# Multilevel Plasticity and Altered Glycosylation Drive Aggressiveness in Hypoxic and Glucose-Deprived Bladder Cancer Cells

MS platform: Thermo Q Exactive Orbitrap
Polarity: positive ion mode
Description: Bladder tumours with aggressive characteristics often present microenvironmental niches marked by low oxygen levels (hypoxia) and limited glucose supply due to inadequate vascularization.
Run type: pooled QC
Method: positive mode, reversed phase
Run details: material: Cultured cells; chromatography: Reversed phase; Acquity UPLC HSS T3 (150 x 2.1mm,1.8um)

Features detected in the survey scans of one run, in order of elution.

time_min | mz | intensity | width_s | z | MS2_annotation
0.88 | 204.1231 | 4.8e6 | 4 | 1 | C9H18NO4+
0.88 | 122.0967 | 2.8e6 | 5 | - |
0.88 | 348.0700 | 2.4e6 | 5 | - |
0.88 | 123.0555 | 2.2e6 | 13 | 1 |
0.88 | 160.1332 | 2.1e6 | 4 | - | C8H18NO2+
0.88 | 182.0812 | 1.5e6 | 4 | - |
0.88 | 291.0698 | 1.5e6 | 4 | - |
0.88 | 175.0017 | 1.4e6 | 4 | - |
0.88 | 150.0583 | 1.3e6 | 5 | - |
0.88 | 113.0349 | 1.1e6 | 5 | - |
0.88 | 152.0567 | 1.0e6 | 4 | - |
0.88 | 346.0470 | 9.5e5 | 4 | - |
0.88 | 307.0437 | 8.8e5 | 4 | - |
0.88 | 134.0271 | 8.5e5 | 4 | - |
0.88 | 269.0878 | 8.0e5 | 4 | - |
0.88 | 364.0650 | 7.9e5 | 4 | - |
0.88 | 230.1863 | 7.6e5 | 4 | - |
0.88 | 218.1387 | 7.5e5 | 4 | - |
0.88 | 352.0547 | 6.8e5 | 4 | - |
0.88 | 133.0319 | 6.2e5 | 5 | - |
0.88 | 268.1039 | 6.1e5 | 8 | - |
0.88 | 146.0924 | 5.7e5 | 4 | - |
0.88 | 136.0757 | 5.7e5 | 6 | - |
0.88 | 163.1229 | 5.4e5 | 8 | - |
0.88 | 241.1545 | 5.2e5 | 4 | - |
0.88 | 202.1801 | 5.2e5 | 4 | - |
0.88 | 136.0617 | 4.9e5 | 10 | - |
0.88 | 138.0429 | 4.6e5 | 7 | - |
0.88 | 153.0406 | 4.6e5 | 4 | - |
0.88 | 165.0546 | 4.2e5 | 4 | - |
0.88 | 344.0586 | 4.2e5 | 4 | - |
0.88 | 114.0666 | 3.8e5 | 13 | - |
0.88 | 400.1574 | 3.7e5 | 5 | - |
0.90 | 132.1018 | 2.1e6 | 7 | 1 | C6H14NO2+
0.90 | 150.1125 | 4.7e5 | 18 | - |
0.92 | 142.9386 | 9.7e5 | 12 | - |
0.92 | 125.9864 | 5.8e5 | 7 | - |
0.94 | 150.0372 | 1.9e6 | 22 | - |
0.94 | 258.1100 | 4.3e5 | 13 | - |
0.94 | 115.9578 | 3.6e5 | 14 | - |
